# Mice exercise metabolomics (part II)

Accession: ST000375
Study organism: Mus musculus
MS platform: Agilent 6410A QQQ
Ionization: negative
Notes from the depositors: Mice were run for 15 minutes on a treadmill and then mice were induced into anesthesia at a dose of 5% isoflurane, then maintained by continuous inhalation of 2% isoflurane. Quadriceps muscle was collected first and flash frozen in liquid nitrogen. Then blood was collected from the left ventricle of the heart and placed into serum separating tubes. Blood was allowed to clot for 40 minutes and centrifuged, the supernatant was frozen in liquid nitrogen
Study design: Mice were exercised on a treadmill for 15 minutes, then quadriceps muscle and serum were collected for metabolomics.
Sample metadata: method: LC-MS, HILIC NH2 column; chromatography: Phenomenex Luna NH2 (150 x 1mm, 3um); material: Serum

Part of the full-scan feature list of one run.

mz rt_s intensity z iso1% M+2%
366.896 1017 1.7e3 - - -
155.954 1017 6.8e2 - - -
177.042 1017 6.8e2 - - -
259.820 1017 6.7e2 - - -
214.918 1018 1.7e3 - - -
173.963 1018 1.4e3 - - -
299.827 1018 1.2e3 - - -
174.962 1018 1.1e3 - - -
311.914 1018 9.7e2 - - -
255.826 1019 1.7e3 - - -
299.822 1019 1.4e3 - - -
159.852 1020 7.0e2 - - -
515.290 1020 6.8e2 - - -
283.271 1021 1.7e3 1 28 -
335.907 1021 8.6e2 - - -
221.849 1022 9.6e2 - - -
470.260 1022 7.3e2 - - -
350.867 1022 6.9e2 - - -
290.911 1023 1.1e3 - - -
517.275 1023 7.8e2 - - -
219.850 1024 1.1e3 - - -
59.017 1024 7.3e2 - - -
136.940 1025 2.1e3 - - -
283.267 1025 1.9e3 - - -
325.023 1025 1.2e3 - - -
449.292 1025 7.6e2 - - -
199.175 1025 6.7e2 - - -
325.021 1026 1.2e3 - - -
335.798 1026 8.6e2 - - -
221.844 1026 8.4e2 - - -
274.052 1026 7.9e2 - - -
259.921 1026 7.8e2 - - -
488.282 1026 7.5e2 - - -
285.105 1027 1.1e3 - - -
330.925 1028 1.4e3 - - -
270.939 1028 9.0e2 - - -
339.038 1028 8.2e2 - - -
212.935 1028 8.2e2 - - -
157.125 1029 1.8e3 - - -
272.887 1031 1.8e3 - - -
157.127 1031 1.7e3 - - -
136.896 1031 7.0e2 - - -
195.907 1031 6.6e2 - - -
199.809 1032 1.7e3 - - -
176.045 1032 1.1e3 - - -
352.856 1032 7.2e2 - - -
250.984 1032 6.7e2 - - -
255.825 1033 1.6e3 - - -
235.184 1033 7.9e2 - - -
171.140 1034 1.1e3 - - -
299.821 1038 9.8e2 - - -
259.819 1038 6.9e2 - - -
440.874 1039 6.8e2 - - -
327.021 1039 6.8e2 - - -
211.935 1040 1.2e3 - - -
261.059 1040 1.1e3 - - -
337.901 1040 1.0e3 - - -
115.080 1041 1.2e3 - - -
219.847 1041 1.2e3 - - -
285.101 1041 9.8e2 - - -
209.067 1041 9.1e2 - - -
461.272 1041 8.8e2 - - -
195.033 1041 6.8e2 - - -
513.300 1042 6.9e2 - - -
265.150 1042 6.8e2 - - -
396.867 1043 1.3e3 - - -
274.053 1043 6.6e2 - - -
143.108 1044 9.6e2 - - -
212.932 1044 9.0e2 - - -
366.889 1045 1.7e3 - - -
338.894 1045 7.9e2 - - -
160.845 1046 2.1e3 - - -
314.907 1046 1.2e3 - - -
433.293 1046 1.0e3 - - -
449.291 1046 8.1e2 - - -
141.021 1047 7.6e2 - - -
199.807 1048 1.6e3 - - -
501.266 1048 9.6e2 - - -
880.022 1048 8.9e2 - - -
256.240 1048 8.7e2 - - -
193.057 1048 7.3e2 - - -
136.941 1049 1.5e3 - - -
289.915 1049 1.3e3 - - -
335.903 1049 1.0e3 - - -
293.893 1049 8.6e2 - - -
261.064 1050 1.2e3 - - -
314.911 1051 1.2e3 - - -
257.931 1051 9.7e2 - - -
488.285 1051 8.8e2 - - -
174.958 1052 2.0e3 - - -
209.070 1052 6.5e2 - - -
283.268 1053 1.6e3 - - -
159.849 1053 9.4e2 - - -
259.820 1053 7.6e2 - - -
587.308 1053 6.8e2 - - -
447.277 1053 6.5e2 - - -
273.887 1054 9.4e2 - - -
171.142 1054 9.4e2 - - -
513.299 1054 6.8e2 - - -
176.049 1055 1.3e3 - - -
219.847 1055 1.2e3 - - -
198.957 1055 1.1e3 - - -
136.938 1056 2.1e3 - - -
195.908 1056 1.4e3 - - -
444.243 1056 6.8e2 - - -
433.298 1057 1.4e3 - - -
958.973 1057 1.3e3 - - -
350.863 1057 1.2e3 1 37 -
261.059 1057 8.2e2 - - -
477.266 1057 6.9e2 - - -
334.151 1057 6.9e2 - - -
196.907 1058 1.8e3 - - -
116.932 1058 1.2e3 - - -
211.933 1058 8.5e2 - - -
449.295 1058 7.9e2 - - -
170.837 1058 7.0e2 - - -
176.898 1059 1.3e3 - - -
250.982 1059 8.0e2 - - -
136.895 1060 2.0e3 - - -
352.861 1060 8.5e2 - - -
129.095 1060 7.5e2 - - -
517.274 1060 6.8e2 - - -
274.885 1061 1.5e3 - - -
289.912 1061 1.4e3 - - -
270.900 1061 7.3e2 - - -
214.917 1062 1.9e3 - - -
257.931 1062 1.2e3 - - -
365.894 1062 7.9e2 - - -
261.064 1063 1.1e3 - - -
212.936 1063 8.3e2 - - -
504.276 1063 6.6e2 - - -
268.908 1064 1.1e3 - - -
461.275 1064 9.4e2 - - -
268.904 1065 1.4e3 - - -
195.037 1065 8.0e2 - - -
477.274 1065 7.5e2 - - -
235.186 1066 7.9e2 - - -
257.822 1067 1.9e3 - - -
199.808 1067 1.7e3 - - -
221.846 1067 9.7e2 - - -
276.936 1067 7.2e2 - - -
143.110 1068 1.1e3 - - -
290.913 1068 9.5e2 - - -
515.284 1068 7.5e2 - - -
276.931 1068 7.3e2 - - -
299.821 1069 1.2e3 - - -
332.917 1069 8.9e2 - - -
294.893 1069 7.4e2 - - -
325.022 1070 1.2e3 - - -
257.926 1070 1.1e3 - - -
313.909 1070 8.8e2 - - -
193.055 1070 7.9e2 - - -
59.016 1070 7.9e2 - - -
338.897 1070 7.6e2 - - -
285.104 1070 7.4e2 - - -
177.046 1070 6.7e2 - - -
293.893 1070 6.7e2 - - -
141.020 1071 7.5e2 - - -
444.247 1071 6.6e2 - - -
314.907 1073 1.4e3 - - -
335.903 1073 7.8e2 - - -
249.038 1074 1.7e3 - - -
515.291 1074 7.4e2 - - -
211.935 1075 1.1e3 - - -
209.069 1075 7.3e2 - - -
121.031 1075 7.1e2 - - -
338.902 1077 8.3e2 - - -
501.272 1077 7.6e2 - - -
352.857 1077 7.2e2 - - -
221.844 1078 8.5e2 - - -
171.139 1078 8.1e2 - - -
259.818 1078 8.0e2 - - -
637.353 1078 7.1e2 - - -
407.279 1078 6.6e2 - - -
209.940 1079 2.0e3 - - -
294.894 1079 6.8e2 - - -
196.906 1080 1.8e3 - - -
249.041 1080 1.7e3 - - -
250.981 1080 8.2e2 - - -
314.910 1082 1.4e3 - - -
221.848 1082 8.9e2 - - -
1040.039 1082 8.9e2 - - -
270.940 1082 7.9e2 - - -
285.100 1082 6.7e2 - - -
257.825 1083 1.5e3 - - -
337.906 1083 1.1e3 - - -
313.913 1083 9.4e2 - - -
294.899 1083 8.2e2 - - -
212.936 1083 7.8e2 - - -
162.843 1084 2.1e3 - - -
164.838 1084 7.0e2 - - -
519.275 1085 7.4e2 - - -
161.846 1085 7.1e2 - - -
299.826 1086 1.2e3 - - -
250.985 1086 7.0e2 - - -
370.872 1087 8.4e2 - - -
157.127 1088 1.7e3 - - -
155.948 1088 7.3e2 - - -
477.268 1090 9.1e2 - - -
338.897 1090 8.1e2 - - -
143.110 1091 1.0e3 - - -
337.899 1091 9.7e2 - - -
235.182 1091 7.3e2 - - -
261.060 1092 1.1e3 - - -
390.254 1092 6.5e2 - - -
173.961 1093 1.6e3 - - -
332.919 1093 9.9e2 - - -
161.844 1093 7.8e2 - - -
259.818 1093 7.3e2 - - -
193.057 1093 6.8e2 - - -
489.280 1095 1.5e3 - - -
134.895 1095 1.4e3 - - -
227.201 1095 6.8e2 - - -
219.846 1096 1.1e3 - - -
176.049 1096 1.0e3 - - -
256.237 1096 9.4e2 - - -
339.037 1096 8.2e2 - - -
283.266 1097 1.8e3 - - -
337.903 1097 1.1e3 - - -
505.273 1097 7.3e2 - - -
221.845 1098 8.3e2 - - -
290.908 1099 1.2e3 - - -
164.840 1099 7.6e2 - - -
196.906 1100 1.7e3 - - -
199.808 1100 1.6e3 - - -
299.824 1100 8.5e2 - - -
335.906 1101 1.2e3 - - -
171.143 1101 9.2e2 - - -
59.016 1101 7.6e2 - - -
504.283 1101 7.3e2 - - -
274.881 1102 1.1e3 - - -
198.954 1102 9.7e2 - - -
208.071 1102 7.7e2 - - -
170.833 1102 7.6e2 - - -
250.983 1102 7.1e2 - - -
129.094 1102 6.4e2 - - -
143.113 1103 1.0e3 - - -
235.188 1103 7.9e2 - - -
474.843 1103 7.7e2 - - -
195.910 1103 6.8e2 - - -
880.030 1103 6.8e2 - - -
272.889 1104 1.5e3 - - -
311.914 1104 1.4e3 - - -
212.936 1104 7.9e2 - - -
338.903 1104 7.4e2 - - -
157.125 1106 1.8e3 - - -
488.284 1106 9.8e2 - - -
174.063 1106 6.6e2 - - -
174.956 1107 1.6e3 - - -
268.905 1107 1.1e3 - - -
156.950 1107 7.6e2 - - -
260.924 1107 7.0e2 - - -
136.893 1107 6.7e2 - - -
261.061 1108 8.5e2 - - -
396.867 1109 1.7e3 - - -
433.297 1109 1.5e3 1 43 -
289.910 1109 1.4e3 - - -
314.910 1109 1.2e3 - - -
211.936 1109 8.6e2 - - -
442.869 1109 7.3e2 - - -
219.850 1110 1.2e3 - - -
325.019 1110 1.0e3 - - -
256.239 1110 9.6e2 - - -
285.100 1110 8.2e2 - - -
259.926 1110 8.1e2 - - -
293.893 1110 7.2e2 - - -
272.885 1111 1.5e3 - - -
193.055 1111 7.5e2 - - -
311.909 1112 1.2e3 - - -
338.898 1112 1.1e3 - - -
134.896 1113 1.8e3 - - -
313.911 1113 1.1e3 - - -
274.884 1113 9.9e2 - - -
477.267 1113 8.4e2 - - -
880.023 1113 8.0e2 - - -
209.939 1114 2.0e3 - - -
289.913 1114 1.4e3 - - -
705.993 1114 7.7e2 - - -
440.874 1114 7.5e2 - - -
332.916 1116 9.9e2 - - -
444.240 1116 8.3e2 - - -
257.821 1117 1.7e3 - - -
268.901 1117 1.1e3 - - -
212.931 1117 7.4e2 - - -
211.933 1118 1.0e3 - - -
370.871 1118 7.2e2 - - -
294.001 1119 1.6e3 - - -
257.928 1119 1.3e3 - - -
450.950 1119 1.0e3 - - -
208.072 1119 8.1e2 - - -
425.096 1119 7.9e2 - - -
111.011 1120 1.8e3 - - -
411.080 1120 1.8e3 1 28 -
982.997 1120 1.5e3 - - -
338.896 1124 7.2e2 - - -
314.906 1125 1.5e3 - - -
259.921 1125 1.0e3 - - -
268.902 1125 1.0e3 - - -
193.055 1125 7.2e2 - - -
352.859 1126 8.4e2 - - -
365.892 1126 7.4e2 - - -
194.910 1127 2.1e3 - - -
160.844 1127 2.1e3 - - -
249.039 1128 1.7e3 - - -
129.021 1128 9.3e2 - - -
257.819 1129 1.8e3 - - -
1040.038 1129 9.1e2 - - -
212.931 1129 7.8e2 - - -
297.825 1130 1.9e3 - - -
192.024 1130 7.9e2 - - -
294.894 1130 7.9e2 - - -
116.965 1130 7.2e2 - - -
196.909 1131 1.6e3 - - -
141.020 1131 7.1e2 - - -
460.240 1131 6.6e2 - - -
143.110 1133 1.1e3 - - -
260.925 1133 8.0e2 - - -
209.940 1134 1.9e3 - - -
211.934 1134 9.8e2 - - -
442.871 1134 8.0e2 - - -
352.861 1134 7.1e2 - - -
311.913 1135 1.6e3 - - -
332.917 1135 1.0e3 - - -
290.913 1135 7.9e2 - - -
505.280 1135 7.4e2 - - -
442.865 1135 7.3e2 - - -
515.285 1135 6.8e2 - - -
414.876 1135 6.7e2 - - -
283.269 1136 1.6e3 - - -
176.048 1136 1.1e3 - - -
276.934 1136 9.0e2 - - -
136.942 1137 2.0e3 - - -
501.267 1137 9.5e2 - - -
293.891 1137 7.5e2 - - -
255.825 1138 1.8e3 - - -
174.959 1138 1.7e3 - - -
257.925 1138 1.3e3 - - -
325.021 1138 1.3e3 - - -
212.935 1138 9.5e2 - - -
314.906 1139 1.5e3 - - -
198.956 1139 1.1e3 - - -
290.910 1139 9.7e2 - - -
339.033 1139 6.8e2 - - -
219.849 1140 1.2e3 - - -
444.243 1140 6.7e2 - - -
397.870 1140 6.5e2 - - -
274.883 1141 1.2e3 - - -
121.031 1141 7.2e2 - - -
1040.047 1141 6.6e2 - - -
214.919 1142 1.8e3 - - -
257.824 1142 1.8e3 - - -
162.845 1143 1.8e3 - - -
503.278 1143 1.6e3 - - -
299.825 1143 1.5e3 - - -
325.024 1143 9.4e2 - - -
259.819 1143 7.7e2 - - -
156.950 1143 7.2e2 - - -
299.820 1144 1.4e3 - - -
195.815 1145 2.0e3 - - -
193.057 1145 7.4e2 - - -
214.915 1146 1.8e3 1 20 -
285.101 1146 1.1e3 - - -
235.183 1146 1.0e3 - - -
332.922 1146 8.1e2 - - -
164.838 1146 7.1e2 - - -
330.922 1147 2.1e3 - - -
314.911 1147 1.5e3 - - -
155.951 1147 9.0e2 - - -
370.868 1147 8.9e2 - - -
515.280 1147 7.1e2 - - -
518.852 1147 6.5e2 - - -
257.931 1148 1.5e3 - - -
199.810 1148 1.4e3 - - -
259.926 1150 1.0e3 - - -
268.906 1151 1.2e3 - - -
211.936 1151 1.2e3 - - -
461.276 1151 1.1e3 - - -
198.960 1151 8.2e2 - - -
209.070 1151 7.2e2 - - -
255.825 1153 1.9e3 - - -
635.357 1153 1.0e3 1 43 -
338.900 1153 9.8e2 - - -
477.269 1153 9.1e2 1 45 -
449.292 1153 6.7e2 1 45 -
155.948 1154 1.0e3 - - -
164.837 1154 7.5e2 - - -
314.905 1155 1.3e3 - - -
171.142 1155 8.5e2 - - -
329.924 1155 7.4e2 - - -
380.907 1155 6.8e2 - - -
370.874 1156 7.8e2 - - -
129.094 1156 7.1e2 - - -
343.999 1158 2.0e3 - - -
160.844 1158 1.9e3 - - -
199.808 1158 1.2e3 - - -
444.243 1158 8.4e2 - - -
157.126 1159 1.5e3 - - -
705.997 1159 7.1e2 - - -
272.889 1160 1.3e3 - - -
290.917 1160 9.9e2 - - -
